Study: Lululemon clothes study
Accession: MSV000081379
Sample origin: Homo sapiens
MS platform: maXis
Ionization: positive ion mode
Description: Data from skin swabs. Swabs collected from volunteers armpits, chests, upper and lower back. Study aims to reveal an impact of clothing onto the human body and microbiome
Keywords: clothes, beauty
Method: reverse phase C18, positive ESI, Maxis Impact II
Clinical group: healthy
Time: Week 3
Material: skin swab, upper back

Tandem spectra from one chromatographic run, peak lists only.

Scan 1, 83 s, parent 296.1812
|m/z|I(rel)|
|-----|-----|
|183.099|100|
|184.102|17|
|121.012|11|
|229.080|10|
|136.074|10|
|181.069|10|
|231.125|9|
|139.003|8|
|164.070|8|
|191.078|8|
|182.966|8|
|143.103|7|
|277.113|7|
|201.080|7|
|265.099|7|
|97.063|6|
|166.078|6|
|121.036|5|
|185.081|5|
|257.026|5|
|193.874|4|

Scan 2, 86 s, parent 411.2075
|m/z|I(rel)|
|-----|-----|
|183.100|100|
|184.102|25|
|251.102|25|
|233.003|15|
|291.137|14|
|127.086|13|
|251.138|13|
|143.106|13|
|156.073|13|
|335.157|13|
|148.049|12|
|250.120|12|
|191.079|12|
|233.049|12|
|313.005|11|
|403.139|11|
|295.044|11|
|253.102|10|
|253.134|10|
|253.162|10|
|322.182|10|
|86.091|10|

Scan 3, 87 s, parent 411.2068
|m/z|I(rel)|
|-----|-----|
|183.098|100|
|184.102|31|
|251.100|24|
|252.070|18|
|193.099|15|
|409.025|15|
|165.089|14|
|118.089|13|
|351.144|13|
|409.343|13|
|143.110|12|
|156.080|12|
|132.101|12|
|201.108|12|
|290.681|12|
|110.070|12|
|181.080|12|
|392.343|12|
|151.039|11|
|250.053|11|
|253.044|11|
|409.190|11|

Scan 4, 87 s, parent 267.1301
|m/z|I(rel)|
|-----|-----|
|267.127|100|
|249.086|83|
|203.056|37|
|120.082|33|
|179.075|32|
|166.088|31|
|107.088|29|
|121.041|28|
|196.071|28|
|212.991|28|
|250.091|28|
|180.103|27|
|202.087|27|
|229.116|27|
|184.061|26|
|203.082|26|
|231.164|25|
|185.008|24|
|243.991|23|
|251.075|23|
|231.137|22|
|251.097|22|

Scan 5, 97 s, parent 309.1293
|m/z|I(rel)|
|-----|-----|
|309.132|100|
|95.047|16|
|114.090|16|
|246.080|15|
|121.016|14|
|223.110|12|
|91.054|12|
|148.990|11|
|238.154|11|
|153.092|10|
|301.092|10|
|291.164|10|
|165.033|10|
|193.110|10|
|253.083|9|
|274.046|9|
|139.055|9|
|295.096|7|
|307.166|7|
|258.872|5|
|248.165|5|
|268.127|5|

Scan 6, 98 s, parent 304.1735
|m/z|I(rel)|
|-----|-----|
|113.060|100|
|118.053|25|
|227.173|24|
|280.982|23|
|107.072|23|
|258.088|21|
|116.071|21|
|132.032|21|
|199.172|21|
|285.164|21|
|235.087|19|
|115.064|18|
|215.136|18|
|286.177|18|
|251.091|17|
|287.104|17|
|96.079|16|
|114.063|15|
|160.117|15|
|252.978|15|
|147.062|14|
|173.088|13|

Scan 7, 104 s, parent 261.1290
|m/z|I(rel)|
|-----|-----|
|261.130|100|
|251.110|19|
|113.058|13|
|132.098|13|
|151.073|13|
|155.092|13|
|129.051|12|
|172.078|12|
|182.124|11|
|243.161|10|
|144.106|9|
|174.077|9|
|183.030|9|
|246.142|9|
|149.092|9|
|244.987|9|
|179.107|8|
|183.102|7|
|243.052|7|
|245.084|7|
|215.030|6|
|259.253|4|

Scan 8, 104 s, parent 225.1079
|m/z|I(rel)|
|-----|-----|
|225.110|100|
|185.930|28|
|206.093|25|
|111.081|24|
|165.130|23|
|123.082|21|
|151.076|21|
|207.143|21|
|209.146|21|
|151.110|19|
|185.076|19|
|167.111|18|
|109.102|17|
|127.077|16|
|147.045|16|
|207.172|11|

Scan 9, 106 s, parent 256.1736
|m/z|I(rel)|
|-----|-----|
|239.148|100|
|177.112|26|
|133.082|23|
|240.152|21|
|237.226|20|
|153.109|19|
|247.056|19|
|151.077|18|
|227.110|18|
|238.108|18|
|234.132|16|
|126.096|15|
|181.120|15|
|211.132|15|
|212.155|15|
|177.170|14|
|155.984|14|
|183.071|13|
|239.092|12|
|130.090|11|
|215.086|11|
|226.079|11|

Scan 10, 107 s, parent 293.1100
|m/z|I(rel)|
|-----|-----|
|182.081|100|
|293.113|98|
|136.072|30|
|107.065|29|
|173.009|29|
|181.084|27|
|248.108|27|
|121.036|26|
|205.090|26|
|274.131|26|
|230.088|24|
|247.081|24|
|129.063|23|
|130.085|23|
|247.108|23|
|275.154|22|
|110.070|22|
|199.117|22|
|282.145|22|
|165.054|20|
|239.132|19|
|223.065|18|

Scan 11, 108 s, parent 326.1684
|m/z|I(rel)|
|-----|-----|
|326.168|100|
|324.184|20|
|307.124|19|
|220.030|14|
|101.069|13|
|182.081|13|
|181.054|12|
|95.060|12|
|194.100|12|
|263.171|12|
|153.095|11|
|156.072|11|
|230.197|11|
|234.130|11|
|285.019|11|
|109.099|11|
|265.178|11|
|200.111|10|
|222.919|10|
|231.053|10|
|246.074|10|
|248.176|10|

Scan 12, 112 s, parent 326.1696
|m/z|I(rel)|
|-----|-----|
|326.170|100|
|156.078|24|
|124.091|18|
|166.114|18|
|152.098|17|
|273.097|17|
|223.044|16|
|282.165|16|
|298.121|16|
|206.096|16|
|212.067|16|
|269.773|16|
|276.117|15|
|319.675|15|
|248.127|14|
|112.087|14|
|249.101|13|
|253.080|13|
|186.093|13|
|257.116|13|
|289.170|13|
|182.092|12|

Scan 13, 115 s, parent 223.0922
|m/z|I(rel)|
|-----|-----|
|223.092|100|
|205.133|7|
|99.079|6|
|107.088|6|
|164.151|5|
|129.104|5|
|147.050|5|
|218.078|5|
|177.104|5|
|215.022|4|
|207.098|4|
|179.108|4|

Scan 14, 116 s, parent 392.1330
|m/z|I(rel)|
|-----|-----|
|303.086|100|
|151.039|37|
|195.103|21|
|170.093|18|
|304.089|17|
|165.050|16|
|193.087|16|
|213.800|16|
|218.072|15|
|325.224|15|
|171.113|14|
|269.185|14|
|123.016|12|
|139.017|12|
|183.068|12|
|207.121|12|
|274.187|12|
|289.193|12|
|306.099|12|
|268.137|11|
|308.092|11|
|373.046|11|

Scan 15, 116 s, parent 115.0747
|m/z|I(rel)|
|-----|-----|
|115.074|100|
|97.066|61|

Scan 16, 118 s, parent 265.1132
|m/z|I(rel)|
|-----|-----|
|265.116|100|
|120.079|50|
|223.095|20|
|244.988|18|
|205.085|15|
|120.052|14|
|136.074|14|
|121.085|13|
|174.127|13|
|235.099|13|
|111.086|13|
|159.083|13|
|183.125|13|
|213.113|12|
|229.062|12|
|230.070|12|
|249.063|12|
|195.077|12|
|241.023|12|
|135.082|11|
|191.070|11|
|247.081|11|

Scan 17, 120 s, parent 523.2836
|m/z|I(rel)|
|-----|-----|
|523.284|100|
|226.154|44|
|303.076|41|
|265.114|31|
|129.104|30|
|447.875|29|
|139.036|23|
|521.146|23|
|267.153|22|
|502.200|22|
|153.048|21|
|253.102|21|
|437.171|20|
|135.054|19|
|227.173|19|
|319.058|19|
|323.150|19|
|404.179|19|
|227.999|19|
|279.143|19|
|284.145|19|
|448.132|19|

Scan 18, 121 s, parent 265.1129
|m/z|I(rel)|
|-----|-----|
|265.114|100|
|120.079|34|
|231.155|22|
|127.039|20|
|110.070|13|
|167.078|13|
|205.082|13|
|137.054|12|
|229.080|12|
|247.090|12|
|127.068|12|
|248.042|12|
|167.140|11|
|193.132|11|
|221.047|10|
|221.088|10|
|249.166|10|
|247.118|9|
|209.074|8|
|219.144|8|

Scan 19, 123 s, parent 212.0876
|m/z|I(rel)|
|-----|-----|
|212.087|100|
|149.058|43|
|105.036|36|
|113.021|31|
|192.046|29|
|189.050|25|
|123.080|24|
|133.094|21|
|135.077|21|
|143.109|21|
|195.105|19|
|167.104|18|
|196.097|18|
|153.068|16|
|91.050|15|
|151.113|15|
|125.098|13|

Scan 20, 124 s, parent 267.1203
|m/z|I(rel)|
|-----|-----|
|267.120|100|
|98.019|88|
|164.111|85|
|218.143|78|
|230.085|76|
|173.132|73|
|179.089|71|
|177.120|68|
|193.080|68|
|217.127|66|
|109.063|63|
|245.081|63|
|139.059|61|
|207.101|61|
|249.079|61|
|233.116|56|
|190.103|54|
|125.096|51|
|178.086|51|
|191.004|51|
|215.060|51|
|160.082|49|

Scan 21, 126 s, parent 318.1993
|m/z|I(rel)|
|-----|-----|
|318.201|100|
|200.102|52|
|232.068|26|
|202.119|25|
|222.093|25|
|187.970|24|
|265.141|24|
|201.112|23|
|302.209|23|
|110.074|22|
|261.133|22|
|283.187|22|
|299.164|22|
|157.083|21|
|176.106|21|
|255.048|21|
|300.101|21|
|107.090|21|
|149.056|21|
|181.142|21|
|182.993|21|
|187.105|21|

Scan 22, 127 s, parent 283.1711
|m/z|I(rel)|
|-----|-----|
|133.087|100|
|89.060|63|
|283.175|54|
|177.112|29|
|166.087|27|
|239.151|25|
|213.128|20|
|132.090|18|
|116.069|17|
|160.054|17|
|89.041|16|
|135.084|15|
|165.084|15|
|240.146|15|
|247.100|15|
|148.063|14|
|163.038|14|
|242.129|14|
|265.100|14|
|267.153|14|
|139.043|13|
|265.143|13|

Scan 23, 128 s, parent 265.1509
|m/z|I(rel)|
|-----|-----|
|265.155|100|
|166.087|44|
|113.078|21|
|213.102|20|
|111.054|20|
|165.092|19|
|145.069|18|
|201.115|17|
|167.086|16|
|178.038|16|
|208.079|16|
|225.026|16|
|185.125|16|
|207.101|15|
|209.117|15|
|246.088|14|
|247.106|14|
|121.032|14|
|103.055|13|
|120.072|13|
|137.047|13|
|220.047|13|

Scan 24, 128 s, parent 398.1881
|m/z|I(rel)|
|-----|-----|
|398.192|100|
|308.195|23|
|239.088|22|
|352.179|21|
|264.164|20|
|396.178|20|
|295.089|18|
|95.088|17|
|129.102|17|
|217.100|16|
|110.071|15|
|209.161|15|
|220.109|15|
|356.193|15|
|158.105|14|
|322.215|14|
|173.132|14|
|161.071|13|
|162.853|13|
|167.114|13|
|223.098|13|
|237.123|13|

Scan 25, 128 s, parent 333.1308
|m/z|I(rel)|
|-----|-----|
|137.058|100|
|167.071|66|
|229.071|35|
|184.072|32|
|215.139|32|
|86.099|31|
|95.053|31|
|113.061|31|
|176.109|31|
|217.124|31|
|146.016|30|
|201.872|30|
|331.117|30|
|129.102|29|
|206.156|28|
|243.072|28|
|168.071|27|
|149.062|26|
|177.091|26|
|243.103|26|
|245.075|26|
|132.080|25|

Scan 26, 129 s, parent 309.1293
|m/z|I(rel)|
|-----|-----|
|309.132|100|
|293.156|16|
|153.090|11|
|121.038|10|
|173.007|9|
|211.208|8|
|199.120|8|
|203.065|8|
|97.065|7|
|293.889|7|
|86.097|7|
|145.050|7|
|216.124|7|
|269.198|7|
|289.143|7|
|136.109|6|
|219.088|6|
|196.119|6|
|248.124|6|
|193.061|6|
|190.081|5|
|273.064|5|

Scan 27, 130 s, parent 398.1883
|m/z|I(rel)|
|-----|-----|
|398.192|100|
|337.171|35|
|127.042|34|
|308.195|22|
|328.692|17|
|156.086|17|
|307.171|17|
|279.090|16|
|118.088|16|
|178.077|16|
|181.083|16|
|264.131|16|
|209.086|15|
|239.126|15|
|382.188|15|
|388.680|15|
|130.083|15|
|183.098|15|
|268.101|15|
|283.143|15|
|167.074|14|
|213.122|14|

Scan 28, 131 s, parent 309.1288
|m/z|I(rel)|
|-----|-----|
|309.132|100|
|293.144|11|
|113.060|11|
|102.054|10|
|290.098|10|
|248.168|10|
|97.026|10|
|217.088|10|
|176.051|9|
|137.054|9|
|261.123|9|
|263.084|9|
|273.044|9|
|307.167|9|
|121.047|8|
|173.146|8|
|203.077|8|
|290.074|8|
|293.167|8|
|249.066|8|
|274.177|8|
|207.066|7|

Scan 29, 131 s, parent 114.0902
|m/z|I(rel)|
|-----|-----|
|114.092|100|
|113.091|24|
|113.108|17|

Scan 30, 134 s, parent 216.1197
|m/z|I(rel)|
|-----|-----|
|199.097|100|
|181.083|95|
|198.149|58|
|209.080|37|
|193.077|29|
|110.095|28|
|153.089|27|
|199.167|26|
|163.076|25|
|183.097|25|
|107.084|24|
|143.070|24|
|135.079|20|
|200.098|20|
|95.055|19|
|181.120|19|
|121.064|18|
|179.065|18|
|139.071|17|
|198.017|17|
|130.121|15|
|137.096|14|

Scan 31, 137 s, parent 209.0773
|m/z|I(rel)|
|-----|-----|
|209.079|100|
|194.057|36|
|149.095|27|
|149.059|20|
|179.033|18|
|107.053|15|
|179.062|14|
|128.110|14|
|203.190|13|
|99.045|12|
|193.166|12|
|180.067|11|
|183.085|11|
|193.049|11|
|153.090|10|
|167.068|10|
|117.092|9|
|178.067|9|

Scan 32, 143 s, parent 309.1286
|m/z|I(rel)|
|-----|-----|
|309.128|100|
|125.094|23|
|307.112|13|
|196.071|13|
|197.116|12|
|217.076|12|
|114.052|12|
|162.089|11|
|165.094|10|
|166.055|10|
|243.108|10|
|267.175|10|
|306.039|10|
|151.051|10|
|173.098|10|
|191.117|10|
|265.245|10|
|299.084|10|
|189.091|9|
|195.993|9|
|257.122|9|
|291.079|9|

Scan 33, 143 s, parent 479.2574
|m/z|I(rel)|
|-----|-----|
|251.124|100|
|252.128|27|
|177.052|18|
|243.135|14|
|267.116|13|
|96.053|11|
|301.105|11|
|249.130|10|
|376.217|9|
|209.084|9|
|219.082|9|
|233.155|9|
|281.119|9|
|358.108|9|
|414.100|9|
|109.030|9|
|166.081|9|
|185.162|9|
|269.083|9|
|284.064|9|
|126.060|8|
|222.102|8|

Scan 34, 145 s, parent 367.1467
|m/z|I(rel)|
|-----|-----|
|367.150|100|
|349.143|33|
|365.132|30|
|127.073|26|
|139.049|24|
|233.134|24|
|314.108|24|
|209.081|23|
|336.153|23|
|109.055|23|
|176.103|23|
|304.169|22|
|279.182|22|
|333.129|21|
|334.170|20|
|365.164|20|
|119.085|20|
|208.076|20|
|234.092|20|
|249.157|20|
|324.054|20|
|274.150|19|

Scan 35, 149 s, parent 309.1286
|m/z|I(rel)|
|-----|-----|
|309.131|100|
|97.030|16|
|225.161|15|
|229.101|15|
|138.053|15|
|157.100|15|
|223.057|15|
|307.128|15|
|163.114|14|
|293.148|14|
|223.088|13|
|230.061|13|
|291.086|13|
|164.062|13|
|167.104|13|
|235.127|13|
|247.132|13|
|293.133|13|
|126.060|12|
|187.100|12|
|193.135|12|
|290.122|12|

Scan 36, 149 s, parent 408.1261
|m/z|I(rel)|
|-----|-----|
|268.079|100|
|250.068|73|
|109.026|61|
|408.130|61|
|125.049|56|
|106.029|48|
|279.109|48|
|205.082|46|
|250.091|44|
|256.086|39|
|362.209|39|
|349.181|38|
|209.120|37|
|303.078|37|
|307.103|37|
|148.061|36|
|223.094|36|
|185.042|35|
|124.025|34|
|232.150|34|
|242.113|34|
|210.080|33|

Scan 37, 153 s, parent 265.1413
|m/z|I(rel)|
|-----|-----|
|265.139|100|
|247.121|24|
|127.077|21|
|201.129|21|
|248.130|20|
|175.103|20|
|191.081|20|
|215.057|19|
|122.103|18|
|183.117|18|
|100.050|18|
|247.100|18|
|203.076|17|
|246.117|17|
|149.102|17|
|133.069|16|
|168.096|16|
|186.118|16|
|232.113|16|
|129.065|15|
|85.065|14|
|193.087|14|

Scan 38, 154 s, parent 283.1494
|m/z|I(rel)|
|-----|-----|
|283.148|100|
|265.112|17|
|265.143|17|
|99.045|15|
|109.069|14|
|105.072|13|
|153.023|13|
|164.080|13|
|166.083|13|
|137.056|12|
|192.079|12|
|193.060|12|
|209.077|12|
|93.073|12|
|91.036|11|
|193.083|11|
|223.160|11|
|255.124|11|
|223.134|11|
|248.164|11|
|159.116|10|
|183.103|10|

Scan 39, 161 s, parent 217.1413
|m/z|I(rel)|
|-----|-----|
|217.144|100|
|173.099|35|
|130.063|30|
|113.063|27|
|143.111|27|
|173.002|27|
|173.080|27|
|201.112|25|
|107.090|24|
|125.089|23|
|131.110|23|
|202.119|23|
|171.118|23|
|186.072|23|
|85.102|22|
|203.034|21|
|98.106|20|
|158.063|20|
|155.070|19|
|199.130|19|
|143.092|19|
|152.081|18|

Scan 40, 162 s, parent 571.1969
|m/z|I(rel)|
|-----|-----|
|181.049|100|
|343.101|50|
|182.053|16|
|199.061|14|
|211.095|14|
|197.080|12|
|167.079|11|
|309.106|11|
|239.090|11|
|265.076|11|
|509.534|10|
|205.088|10|
|325.163|10|
|175.001|9|
|314.826|9|
|327.148|9|
|467.185|9|
|325.094|9|
|532.060|9|
|295.119|8|
|316.138|8|
|344.102|8|

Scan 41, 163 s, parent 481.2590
|m/z|I(rel)|
|-----|-----|
|481.262|100|
|267.158|37|
|205.086|26|
|463.189|25|
|260.082|23|
|268.158|23|
|129.102|17|
|224.054|17|
|95.086|16|
|175.069|16|
|241.237|15|
|265.140|15|
|139.065|15|
|219.109|15|
|219.012|14|
|279.046|14|
|336.245|14|
|439.131|14|
|194.069|14|
|266.177|14|
|295.075|14|
|409.220|13|

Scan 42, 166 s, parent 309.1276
|m/z|I(rel)|
|-----|-----|
|309.130|100|
|307.150|22|
|293.142|14|
|193.050|14|
|279.153|13|
|93.046|12|
|97.070|12|
|261.867|12|
|99.044|11|
|139.038|11|
|277.054|11|
|116.071|10|
|105.070|10|
|167.070|10|
|255.080|9|
|297.121|9|
|136.070|9|
|181.051|9|
|169.087|8|
|238.157|8|
|193.088|8|
|203.082|8|

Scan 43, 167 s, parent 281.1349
|m/z|I(rel)|
|-----|-----|
|281.135|100|
|265.138|16|
|137.094|15|
|263.146|14|
|165.088|13|
|139.038|11|
|141.053|10|
|183.100|10|
|121.110|10|
|263.099|10|
|265.178|10|
|216.142|9|
|111.081|9|
|264.142|9|
|155.109|9|
|103.055|8|
|247.166|8|
|274.151|8|
|167.108|8|
|173.132|8|
|219.142|8|
|169.035|8|

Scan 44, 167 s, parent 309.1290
|m/z|I(rel)|
|-----|-----|
|139.051|100|
|291.127|66|
|121.110|60|
|275.167|56|
|215.042|55|
|103.042|52|
|125.098|52|
|208.108|51|
|188.150|48|
|299.101|47|
|221.076|44|
|307.167|43|
|123.080|42|
|151.078|42|
|220.121|42|
|95.061|40|
|111.075|40|
|123.031|40|
|157.085|40|
|165.097|40|
|171.102|40|
|293.146|40|

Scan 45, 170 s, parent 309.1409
|m/z|I(rel)|
|-----|-----|
|309.142|100|
|307.150|15|
|177.130|11|
|211.072|11|
|90.057|10|
|207.138|9|
|257.065|9|
|121.073|9|
|185.046|9|
|266.160|9|
|165.099|9|
|193.036|9|
|123.117|8|
|127.042|8|
|139.048|8|
|158.115|8|
|189.127|8|
|241.110|8|
|96.087|8|
|121.037|8|
|193.083|8|
|193.143|8|

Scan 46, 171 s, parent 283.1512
|m/z|I(rel)|
|-----|-----|
|283.149|100|
|123.041|42|
|265.142|34|
|247.134|31|
|167.117|30|
|83.049|26|
|95.037|25|
|153.072|24|
|247.165|24|
|196.152|24|
|205.159|24|
|127.074|22|
|265.168|22|
|226.111|22|
|229.086|22|
|113.097|21|
|165.090|21|
|207.095|21|
|133.101|20|
|81.033|19|
|157.082|18|
|191.106|18|

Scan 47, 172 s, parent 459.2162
|m/z|I(rel)|
|-----|-----|
|241.105|100|
|181.050|25|
|182.052|10|
|217.154|10|
|242.106|9|
|163.064|9|
|95.074|8|
|155.075|8|
|183.103|8|
|421.214|8|
|201.126|7|
|457.451|7|
|123.075|7|
|218.159|7|
|219.029|7|
|243.155|7|
|191.070|7|
|243.111|7|
|359.096|7|
|99.045|7|
|351.663|7|
|382.100|7|

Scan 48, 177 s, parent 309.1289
|m/z|I(rel)|
|-----|-----|
|309.129|100|
|307.151|24|
|275.156|19|
|293.139|18|
|85.029|13|
|99.043|13|
|289.175|13|
|307.111|12|
|125.092|11|
|205.118|11|
|209.153|11|
|177.006|11|
|251.006|11|
|163.107|11|
|211.147|11|
|225.158|11|
|273.114|11|
|275.199|11|
|293.204|11|
|209.126|10|
|257.181|10|
|127.078|10|

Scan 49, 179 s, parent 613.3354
|m/z|I(rel)|
|-----|-----|
|309.141|100|
|367.208|95|
|613.335|80|
|369.226|47|
|367.176|40|
|181.045|31|
|267.152|30|
|353.127|28|
|368.709|27|
|237.076|26|
|249.129|23|
|493.213|23|
|132.101|22|
|366.208|22|
|157.120|21|
|558.288|20|
|290.099|20|
|518.201|20|
|206.108|19|
|364.180|19|
|533.310|19|
|197.116|18|

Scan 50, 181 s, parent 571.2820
|m/z|I(rel)|
|-----|-----|
|309.143|100|
|167.071|35|
|423.198|27|
|181.051|23|
|285.135|21|
|307.151|20|
|310.147|20|
|306.133|19|
|307.114|19|
|225.081|18|
|311.179|17|
|407.207|14|
|405.198|14|
|249.009|13|
|284.102|13|
|343.079|13|
|282.175|12|
|343.108|12|
|308.067|12|
|423.137|12|
|162.081|11|
|233.173|11|

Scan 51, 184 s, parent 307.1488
|m/z|I(rel)|
|-----|-----|
|307.152|100|
|291.099|22|
|233.158|16|
|245.108|13|
|134.070|13|
|235.108|13|
|290.152|13|
|291.153|13|
|305.134|13|
|174.077|12|
|263.098|12|
|292.089|12|
|297.089|12|
|99.069|12|
|109.030|12|
|261.094|12|
|149.101|11|
|167.073|11|
|171.068|11|
|99.083|11|
|159.083|11|
|289.137|10|

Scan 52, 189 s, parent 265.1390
|m/z|I(rel)|
|-----|-----|
|265.142|100|
|249.150|35|
|173.058|20|
|209.118|17|
|123.080|12|
|191.102|12|
|99.042|12|
|205.086|11|
|236.072|10|
|249.112|10|
|99.081|9|
|189.129|8|
|196.091|8|
|198.099|8|
|141.089|8|
|155.105|8|
|209.148|8|
|109.063|7|
|229.140|7|
|109.028|7|
|208.076|7|
|224.024|7|

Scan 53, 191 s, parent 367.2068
|m/z|I(rel)|
|-----|-----|
|367.206|100|
|349.200|24|
|152.047|23|
|205.116|22|
|153.087|17|
|331.151|17|
|162.040|17|
|223.124|17|
|121.066|16|
|123.049|16|
|192.093|16|
|213.165|16|
|224.086|15|
|261.140|15|
|351.211|15|
|201.127|14|
|157.092|13|
|207.100|13|
|229.155|13|
|269.154|13|
|280.181|13|
|299.111|13|

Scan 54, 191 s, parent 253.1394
|m/z|I(rel)|
|-----|-----|
|253.140|100|
|235.130|26|
|191.117|26|
|107.088|22|
|127.098|22|
|195.102|22|
|206.113|22|
|153.161|22|
|221.124|22|
|222.087|22|
|163.114|20|
|109.071|19|
|149.095|19|
|95.043|19|
|183.082|19|
|189.132|19|
|121.097|18|
|177.149|18|
|149.134|17|
|211.126|17|
|209.114|16|
|163.142|15|

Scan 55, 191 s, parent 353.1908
|m/z|I(rel)|
|-----|-----|
|353.193|100|
|351.186|50|
|153.098|49|
|139.047|37|
|315.196|33|
|189.099|31|
|351.212|31|
|203.077|30|
|336.146|30|
|188.095|28|
|241.144|28|
|236.169|27|
|309.148|27|
|311.027|27|
|88.109|26|
|124.118|26|
|157.107|26|
|263.209|26|
|99.041|25|
|146.104|25|
|187.108|25|
|167.099|24|

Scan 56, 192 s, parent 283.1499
|m/z|I(rel)|
|-----|-----|
|283.152|100|
|267.188|29|
|117.064|23|
|155.109|23|
|209.073|23|
|240.077|22|
|265.096|22|
|212.143|20|
|162.101|19|
|190.127|18|
|193.121|18|
|110.065|18|
|187.113|18|
|225.070|18|
|281.145|18|
|116.042|17|
|267.139|17|
|133.100|16|
|167.070|16|
|216.991|16|
|239.128|16|
|247.080|16|

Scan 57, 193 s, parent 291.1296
|m/z|I(rel)|
|-----|-----|
|291.130|100|
|250.094|34|
|175.113|32|
|275.203|31|
|169.076|30|
|271.099|29|
|151.071|28|
|236.107|26|
|184.069|25|
|247.139|25|
|249.122|25|
|161.134|24|
|205.121|23|
|235.169|23|
|161.093|23|
|231.170|23|
|157.142|22|
|181.086|22|
|197.135|22|
|87.093|21|
|213.092|21|
|159.115|20|

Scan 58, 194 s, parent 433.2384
|m/z|I(rel)|
|-----|-----|
|433.239|100|
|205.073|11|
|391.195|9|
|107.047|8|
|139.050|8|
|416.173|8|
|251.122|7|
|167.114|7|
|431.696|7|
|377.224|6|
|431.200|6|
|267.136|6|
|417.230|6|
|375.217|6|
|133.101|6|
|213.171|6|
|283.069|6|
|235.062|5|
|298.254|5|
|374.119|5|
|187.072|5|
|188.062|5|

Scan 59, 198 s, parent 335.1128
|m/z|I(rel)|
|-----|-----|
|230.082|100|
|299.170|91|
|133.089|89|
|150.059|84|
|235.093|84|
|159.083|76|
|91.052|73|
|178.118|71|
|109.101|69|
|173.080|69|
|217.115|69|
|321.104|69|
|149.056|67|
|275.164|67|
|298.209|67|
|310.084|67|
|135.116|64|
|230.034|62|
|233.082|62|
|301.180|62|
|253.105|60|
|95.049|58|

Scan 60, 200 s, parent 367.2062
|m/z|I(rel)|
|-----|-----|
|367.208|100|
|349.202|12|
|365.194|11|
|251.127|9|
|252.131|7|
|99.045|7|
|309.169|7|
|351.214|7|
|365.234|6|
|336.150|5|
|138.044|5|
|179.104|4|
|232.165|4|
|356.193|4|
|195.091|4|
|167.107|4|
|310.172|4|
|348.151|4|
|178.086|4|
|294.139|4|
|109.061|4|
|161.096|3|
